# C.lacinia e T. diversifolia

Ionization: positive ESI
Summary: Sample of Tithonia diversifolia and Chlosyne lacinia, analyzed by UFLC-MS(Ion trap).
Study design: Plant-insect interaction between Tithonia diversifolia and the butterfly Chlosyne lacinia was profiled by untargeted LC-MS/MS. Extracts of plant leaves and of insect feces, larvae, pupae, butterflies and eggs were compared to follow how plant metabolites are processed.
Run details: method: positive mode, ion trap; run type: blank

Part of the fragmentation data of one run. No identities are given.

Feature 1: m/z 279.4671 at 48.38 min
<peak_mz>149.126 197.242 201.110 205.082 219.123</peak_mz>
<ab>0.33 0.04 0.25 0.18 1.00</ab>

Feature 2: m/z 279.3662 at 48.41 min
<peak_mz>149.137 160.117 201.089 204.994 205.230 219.174 233.085 233.930 237.982 255.936 261.961</peak_mz>
<ab>0.46 0.05 0.33 0.10 0.08 1.00 0.05 0.04 0.06 0.07 0.05</ab>

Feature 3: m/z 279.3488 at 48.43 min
<peak_mz>149.118 201.189 205.138 217.117 219.119 233.191 251.054 255.945</peak_mz>
<ab>0.57 0.11 0.08 0.05 1.00 0.06 0.04 0.08</ab>

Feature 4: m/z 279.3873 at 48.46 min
<peak_mz>149.145 201.105 205.106 215.142 219.142 233.079 261.188</peak_mz>
<ab>0.32 0.18 0.16 0.05 1.00 0.04 0.06</ab>

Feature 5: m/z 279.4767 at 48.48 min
<peak_mz>149.165 201.068 205.155 219.131 243.108 246.992</peak_mz>
<ab>0.45 0.16 0.22 1.00 0.04 0.07</ab>

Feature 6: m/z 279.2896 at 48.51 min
<peak_mz>149.184 201.040 205.084 208.055 219.097 238.006 243.123 255.922</peak_mz>
<ab>0.34 0.13 0.18 0.04 1.00 0.12 0.05 0.13</ab>

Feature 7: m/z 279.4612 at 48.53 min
<peak_mz>149.121 201.138 205.112 219.141 223.227 237.247</peak_mz>
<ab>0.45 0.21 0.15 1.00 0.07 0.04</ab>

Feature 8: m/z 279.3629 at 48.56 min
<peak_mz>149.122 173.136 195.188 201.116 205.161 219.135</peak_mz>
<ab>0.52 0.05 0.04 0.15 0.18 1.00</ab>

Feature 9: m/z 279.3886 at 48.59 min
<peak_mz>149.129 201.167 204.778 205.089 219.097 223.115 243.253 255.898</peak_mz>
<ab>0.41 0.05 0.06 0.16 1.00 0.06 0.08 0.05</ab>

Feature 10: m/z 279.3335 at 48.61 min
<peak_mz>149.123 201.056 205.197 211.023 219.147 233.161 236.244 256.055 261.262</peak_mz>
<ab>0.48 0.13 0.29 0.06 1.00 0.05 0.06 0.07 0.07</ab>

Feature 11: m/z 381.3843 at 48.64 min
<peak_mz>135.178 161.088 163.177 169.206 181.190 187.206 197.225 199.172 201.192 215.170 221.095 225.141 243.148 247.171 261.222 275.214 279.203 293.155</peak_mz>
<ab>0.10 0.21 0.12 0.08 0.40 0.25 0.36 0.17 0.26 0.82 0.10 0.42 0.93 0.12 1.00 0.42 0.11 0.24</ab>

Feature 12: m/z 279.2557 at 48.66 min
<peak_mz>149.120 201.114 204.765 205.139 215.167 219.120</peak_mz>
<ab>0.54 0.16 0.05 0.21 0.05 1.00</ab>

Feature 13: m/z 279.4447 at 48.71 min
<peak_mz>149.143 196.211 201.107 205.133 215.139 219.109 220.088 223.175 261.242</peak_mz>
<ab>0.54 0.04 0.14 0.21 0.07 1.00 0.07 0.05 0.05</ab>

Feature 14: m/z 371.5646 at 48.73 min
<peak_mz>129.148 147.142 240.904 241.146 259.224 282.242 343.023 353.304 355.098</peak_mz>
<ab>1.00 0.77 0.07 0.13 0.29 0.04 0.04 0.05 0.07</ab>

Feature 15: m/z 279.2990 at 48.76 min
<peak_mz>149.121 201.153 205.132 218.773 219.132 221.148 223.111 233.157 250.273 251.002</peak_mz>
<ab>0.36 0.08 0.38 0.06 1.00 0.08 0.05 0.12 0.08 0.09</ab>

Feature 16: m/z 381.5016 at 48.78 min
<peak_mz>135.177 163.141 169.222 181.175 187.198 197.171 199.194 201.255 215.149 221.086 225.183 233.150 243.161 247.216 261.206 275.157 279.225 293.223</peak_mz>
<ab>0.08 0.08 0.14 0.25 0.15 0.47 0.21 0.17 0.75 0.08 0.38 0.22 1.00 0.09 0.53 0.16 0.12 0.23</ab>

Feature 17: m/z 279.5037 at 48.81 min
<peak_mz>149.123 201.160 205.176 219.136 223.169 255.973</peak_mz>
<ab>0.30 0.28 0.14 1.00 0.12 0.05</ab>

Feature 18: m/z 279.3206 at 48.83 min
<peak_mz>149.130 187.117 191.117 201.067 205.182 219.157 255.961</peak_mz>
<ab>0.62 0.04 0.05 0.12 0.11 1.00 0.04</ab>

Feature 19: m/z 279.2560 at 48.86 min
<peak_mz>149.125 194.179 201.132 205.141 219.148 223.098 255.982</peak_mz>
<ab>0.57 0.07 0.14 0.27 1.00 0.12 0.07</ab>

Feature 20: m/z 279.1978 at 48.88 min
<peak_mz>149.097 191.211 201.120 205.113 219.116 234.242 250.054 251.031</peak_mz>
<ab>0.70 0.06 0.25 0.48 1.00 0.10 0.05 0.06</ab>

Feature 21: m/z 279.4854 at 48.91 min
<peak_mz>149.103 201.156 205.161 219.123 261.192</peak_mz>
<ab>0.59 0.14 0.17 1.00 0.10</ab>

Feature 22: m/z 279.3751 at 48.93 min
<peak_mz>149.135 201.138 205.044 219.110 261.117</peak_mz>
<ab>0.34 0.26 0.19 1.00 0.07</ab>

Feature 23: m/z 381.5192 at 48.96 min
<peak_mz>171.173 173.157 181.184 187.159 197.156 199.158 215.225 217.154 221.065 225.197 229.180 243.182 247.219 257.235 261.179 275.147 279.234 349.284</peak_mz>
<ab>0.12 0.11 0.35 0.08 0.36 0.19 0.55 0.11 0.10 0.36 0.10 0.85 0.08 0.11 1.00 0.18 0.25 0.10</ab>

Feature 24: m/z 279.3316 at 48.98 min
<peak_mz>149.105 201.127 205.145 219.118 243.163 261.281</peak_mz>
<ab>0.34 0.22 0.17 1.00 0.06 0.05</ab>

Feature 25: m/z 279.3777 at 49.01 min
<peak_mz>149.115 187.211 201.146 204.870 205.120 219.142</peak_mz>
<ab>0.39 0.05 0.15 0.06 0.27 1.00</ab>

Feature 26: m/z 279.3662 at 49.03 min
<peak_mz>149.104 201.098 205.062 219.126 243.203 261.179</peak_mz>
<ab>0.96 0.17 0.39 1.00 0.08 0.11</ab>

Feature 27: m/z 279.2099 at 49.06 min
<peak_mz>149.089 201.143 205.103 219.116 223.123 243.262</peak_mz>
<ab>0.61 0.07 0.30 1.00 0.06 0.09</ab>

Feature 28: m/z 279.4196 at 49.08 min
<peak_mz>149.103 193.117 201.096 205.151 219.188 262.278 263.242</peak_mz>
<ab>0.70 0.04 0.26 0.39 1.00 0.05 0.04</ab>

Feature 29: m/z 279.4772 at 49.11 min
<peak_mz>149.118 201.180 205.121 219.132 261.155</peak_mz>
<ab>0.59 0.18 0.32 1.00 0.05</ab>

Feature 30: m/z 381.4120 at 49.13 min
<peak_mz>157.188 169.174 173.188 181.223 187.199 189.148 197.192 199.152 201.158 215.165 225.171 233.149 243.194 257.251 261.191 275.197 279.140 363.230</peak_mz>
<ab>0.08 0.16 0.11 0.36 0.09 0.13 0.31 0.17 0.29 0.52 0.38 0.17 1.00 0.09 0.91 0.22 0.09 0.14</ab>

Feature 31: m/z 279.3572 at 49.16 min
<peak_mz>149.132 167.085 201.084 205.150 219.145 220.120 223.248 225.211</peak_mz>
<ab>0.60 0.04 0.12 0.27 1.00 0.05 0.04 0.05</ab>

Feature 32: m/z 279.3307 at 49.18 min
<peak_mz>149.098 191.180 201.091 205.148 219.151 233.198 243.240 250.888 261.236</peak_mz>
<ab>0.84 0.04 0.12 0.37 1.00 0.08 0.09 0.20 0.10</ab>

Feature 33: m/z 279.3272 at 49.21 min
<peak_mz>149.133 201.098 205.131 219.152 237.929</peak_mz>
<ab>0.83 0.25 0.22 1.00 0.04</ab>

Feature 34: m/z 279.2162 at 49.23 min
<peak_mz>149.178 167.023 191.055 201.166 205.110 217.086 219.147 223.069 237.992 243.086 250.117</peak_mz>
<ab>0.79 0.08 0.04 0.16 0.27 0.05 1.00 0.16 0.07 0.05 0.05</ab>

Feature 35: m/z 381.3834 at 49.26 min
<peak_mz>157.145 161.162 169.197 171.196 173.224 181.163 197.194 199.162 201.097 215.156 221.121 225.153 233.182 243.176 247.229 261.198 275.180 293.233</peak_mz>
<ab>0.21 0.17 0.20 0.11 0.28 0.35 0.64 0.23 0.19 0.79 0.15 0.64 0.13 1.00 0.15 0.92 0.35 0.12</ab>

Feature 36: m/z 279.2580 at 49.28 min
<peak_mz>149.136 167.111 201.132 203.760 205.131 219.119 223.273 261.297 263.290</peak_mz>
<ab>0.57 0.12 0.17 0.05 0.17 1.00 0.08 0.08 0.09</ab>

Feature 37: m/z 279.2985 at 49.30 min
<peak_mz>149.103 167.091 173.086 191.175 201.190 205.192 215.274 219.140 261.192</peak_mz>
<ab>0.86 0.08 0.06 0.11 0.12 0.31 0.07 1.00 0.08</ab>

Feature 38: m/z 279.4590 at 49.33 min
<peak_mz>149.169 201.117 205.075 219.115 220.120 243.180</peak_mz>
<ab>0.53 0.08 0.30 1.00 0.06 0.08</ab>

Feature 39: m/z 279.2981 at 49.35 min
<peak_mz>149.122 201.132 205.133 219.144 243.181</peak_mz>
<ab>0.73 0.12 0.44 1.00 0.06</ab>

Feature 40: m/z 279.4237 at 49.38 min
<peak_mz>149.161 150.179 173.085 201.080 205.148 219.136 239.055 250.958 255.867 261.084</peak_mz>
<ab>0.91 0.07 0.07 0.20 0.75 1.00 0.05 0.08 0.04 0.07</ab>

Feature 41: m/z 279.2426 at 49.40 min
<peak_mz>149.169 201.086 205.062 205.245 219.127 243.173 255.929 256.155 261.224</peak_mz>
<ab>0.43 0.09 0.24 0.09 1.00 0.07 0.05 0.07 0.09</ab>

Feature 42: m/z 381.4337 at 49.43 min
<peak_mz>161.209 169.198 171.113 181.227 197.212 199.235 201.084 205.172 215.196 221.074 225.140 233.231 243.157 247.199 261.192 275.270 293.263 363.268</peak_mz>
<ab>0.26 0.17 0.11 0.53 0.48 0.18 0.23 0.14 0.76 0.09 0.36 0.20 1.00 0.17 0.93 0.39 0.14 0.14</ab>

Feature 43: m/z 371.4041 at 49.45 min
<peak_mz>146.837 147.158 218.211 223.248 240.993 241.273 259.270 282.211 285.113 295.273 315.156 324.961 327.308 355.153</peak_mz>
<ab>0.06 1.00 0.05 0.09 0.14 0.35 0.59 0.07 0.10 0.04 0.05 0.06 0.08 0.12</ab>

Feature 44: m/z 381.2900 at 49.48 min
<peak_mz>157.188 163.182 169.156 171.221 173.089 179.127 181.221 187.173 197.186 199.176 201.180 215.156 225.132 243.166 247.238 261.195 275.200 293.176</peak_mz>
<ab>0.09 0.13 0.12 0.11 0.08 0.13 0.24 0.11 0.25 0.30 0.13 0.68 0.47 1.00 0.08 0.83 0.10 0.30</ab>

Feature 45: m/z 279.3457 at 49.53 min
<peak_mz>149.160 197.054 201.095 205.050 219.099 235.118 237.117 237.992 243.199</peak_mz>
<ab>0.78 0.04 0.21 0.32 1.00 0.09 0.05 0.04 0.06</ab>

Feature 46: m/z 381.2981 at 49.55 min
<peak_mz>161.185 169.191 173.183 179.185 181.205 197.184 199.175 201.116 205.152 215.197 217.199 225.111 233.198 243.177 261.165 275.142 279.207 335.014</peak_mz>
<ab>0.09 0.08 0.08 0.10 0.24 0.48 0.13 0.18 0.17 0.69 0.10 0.42 0.08 1.00 0.40 0.18 0.13 0.07</ab>

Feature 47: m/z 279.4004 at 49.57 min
<peak_mz>149.136 201.078 205.119 219.116</peak_mz>
<ab>0.44 0.12 0.21 1.00</ab>

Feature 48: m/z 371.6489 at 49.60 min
<peak_mz>129.162 147.157 241.229 259.241 352.910</peak_mz>
<ab>1.00 0.52 0.35 0.57 0.07</ab>

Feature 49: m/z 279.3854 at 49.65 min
<peak_mz>149.115 201.141 205.035 219.155 261.137 274.243</peak_mz>
<ab>0.77 0.30 0.21 1.00 0.13 0.08</ab>

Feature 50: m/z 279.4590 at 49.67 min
<peak_mz>149.156 201.094 205.085 219.088</peak_mz>
<ab>0.86 0.17 0.40 1.00</ab>

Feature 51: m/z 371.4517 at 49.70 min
<peak_mz>129.153 240.944 241.241 259.296 355.093 359.305</peak_mz>
<ab>1.00 0.06 0.15 0.26 0.08 0.09</ab>

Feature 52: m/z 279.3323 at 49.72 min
<peak_mz>149.121 167.109 173.117 187.117 191.180 201.225 205.119 219.124 260.180 261.195 263.212</peak_mz>
<ab>0.92 0.05 0.05 0.04 0.04 0.11 0.48 1.00 0.05 0.04 0.06</ab>

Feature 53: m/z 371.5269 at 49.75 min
<peak_mz>129.163 241.267 259.278</peak_mz>
<ab>1.00 0.22 0.26</ab>

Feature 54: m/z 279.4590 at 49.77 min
<peak_mz>149.142 201.169 205.119 219.133 261.167</peak_mz>
<ab>0.71 0.21 0.36 1.00 0.05</ab>

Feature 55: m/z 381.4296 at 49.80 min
<peak_mz>169.205 173.157 175.125 179.152 181.159 187.219 197.219 201.136 205.193 215.175 225.147 233.170 243.191 261.193 275.198 279.199 293.237 363.421</peak_mz>
<ab>0.11 0.17 0.09 0.13 0.28 0.21 0.18 0.16 0.09 0.86 0.45 0.10 1.00 0.74 0.26 0.11 0.11 0.14</ab>

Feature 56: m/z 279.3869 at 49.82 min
<peak_mz>149.148 161.179 201.138 205.191 219.126 250.906</peak_mz>
<ab>0.79 0.04 0.17 0.27 1.00 0.06</ab>

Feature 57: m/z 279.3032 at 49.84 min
<peak_mz>149.089 159.179 167.054 201.091 205.109 219.133 221.148 243.273 261.023 261.281</peak_mz>
<ab>0.69 0.06 0.06 0.20 0.58 1.00 0.07 0.05 0.05 0.04</ab>

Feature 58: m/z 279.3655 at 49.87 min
<peak_mz>149.111 201.068 205.106 219.150</peak_mz>
<ab>0.38 0.13 0.20 1.00</ab>

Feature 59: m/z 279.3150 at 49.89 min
<peak_mz>149.081 201.104 205.154 219.118 223.098 233.086 238.033 261.086</peak_mz>
<ab>0.83 0.14 0.34 1.00 0.05 0.04 0.07 0.04</ab>

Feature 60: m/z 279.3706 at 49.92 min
<peak_mz>149.148 201.089 205.106 215.230 219.129 261.256</peak_mz>
<ab>0.75 0.05 0.37 0.05 1.00 0.06</ab>

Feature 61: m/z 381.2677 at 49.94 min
<peak_mz>149.176 161.184 169.213 171.180 173.215 181.194 184.152 187.179 197.174 199.199 201.137 215.187 225.135 233.229 243.189 261.167 275.202 293.207</peak_mz>
<ab>0.09 0.22 0.17 0.09 0.14 0.19 0.09 0.20 0.40 0.19 0.08 0.58 0.39 0.10 1.00 0.48 0.31 0.13</ab>

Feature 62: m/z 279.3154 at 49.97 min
<peak_mz>105.117 149.142 167.117 191.082 201.136 205.132 219.144</peak_mz>
<ab>0.05 0.97 0.04 0.07 0.08 0.49 1.00</ab>

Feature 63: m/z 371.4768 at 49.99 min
<peak_mz>129.150 147.174 241.202 259.222 283.138 311.810 329.273 354.290</peak_mz>
<ab>1.00 0.47 0.21 0.45 0.05 0.05 0.04 0.04</ab>

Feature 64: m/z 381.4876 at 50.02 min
<peak_mz>147.191 163.147 169.149 173.211 181.156 187.165 197.158 201.197 205.228 215.166 225.143 229.281 233.260 243.172 247.173 261.210 275.207 279.176</peak_mz>
<ab>0.12 0.19 0.13 0.10 0.22 0.13 0.30 0.23 0.19 0.73 0.56 0.10 0.10 1.00 0.11 0.65 0.24 0.19</ab>

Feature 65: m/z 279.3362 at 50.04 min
<peak_mz>149.099 159.148 191.175 204.179 205.112 219.118 219.230 233.179 243.171</peak_mz>
<ab>1.00 0.06 0.11 0.05 0.38 0.78 0.08 0.05 0.10</ab>

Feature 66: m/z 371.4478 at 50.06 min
<peak_mz>129.141 147.155 157.117 241.233 259.260</peak_mz>
<ab>1.00 0.55 0.06 0.11 0.30</ab>

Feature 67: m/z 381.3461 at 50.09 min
<peak_mz>161.212 169.148 173.195 179.118 181.159 187.167 197.144 199.203 201.144 205.177 215.160 225.153 233.171 243.176 247.278 261.143 275.213 293.231</peak_mz>
<ab>0.27 0.12 0.13 0.13 0.21 0.13 0.60 0.28 0.14 0.19 0.93 0.55 0.27 1.00 0.11 0.67 0.21 0.26</ab>

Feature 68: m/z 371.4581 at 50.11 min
<peak_mz>129.154 147.157 240.866 241.241 259.270 355.157</peak_mz>
<ab>1.00 0.65 0.05 0.43 0.58 0.22</ab>

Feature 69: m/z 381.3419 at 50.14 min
<peak_mz>135.139 157.136 179.128 181.152 183.138 187.204 189.161 197.219 201.181 215.205 217.211 225.154 233.148 243.163 261.184 275.263 293.245 363.208</peak_mz>
<ab>0.11 0.10 0.09 0.26 0.11 0.16 0.08 0.32 0.13 0.79 0.13 0.21 0.33 1.00 0.89 0.32 0.29 0.10</ab>

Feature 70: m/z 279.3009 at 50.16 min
<peak_mz>149.135 181.180 201.128 205.104 219.142</peak_mz>
<ab>0.68 0.05 0.11 0.24 1.00</ab>

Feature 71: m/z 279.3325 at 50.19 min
<peak_mz>149.133 201.237 204.958 205.161 219.160 243.150</peak_mz>
<ab>1.00 0.09 0.21 0.19 0.70 0.05</ab>

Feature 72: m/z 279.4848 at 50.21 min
<peak_mz>149.126 167.159 201.053 205.191 215.129 219.145 261.221</peak_mz>
<ab>0.61 0.05 0.10 0.26 0.06 1.00 0.06</ab>

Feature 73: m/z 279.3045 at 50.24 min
<peak_mz>149.118 201.127 205.107 219.140 237.148 251.180</peak_mz>
<ab>0.83 0.28 0.23 1.00 0.05 0.05</ab>

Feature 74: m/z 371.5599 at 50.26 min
<peak_mz>129.154 147.155 241.217 259.239 355.111</peak_mz>
<ab>1.00 0.66 0.17 0.30 0.08</ab>
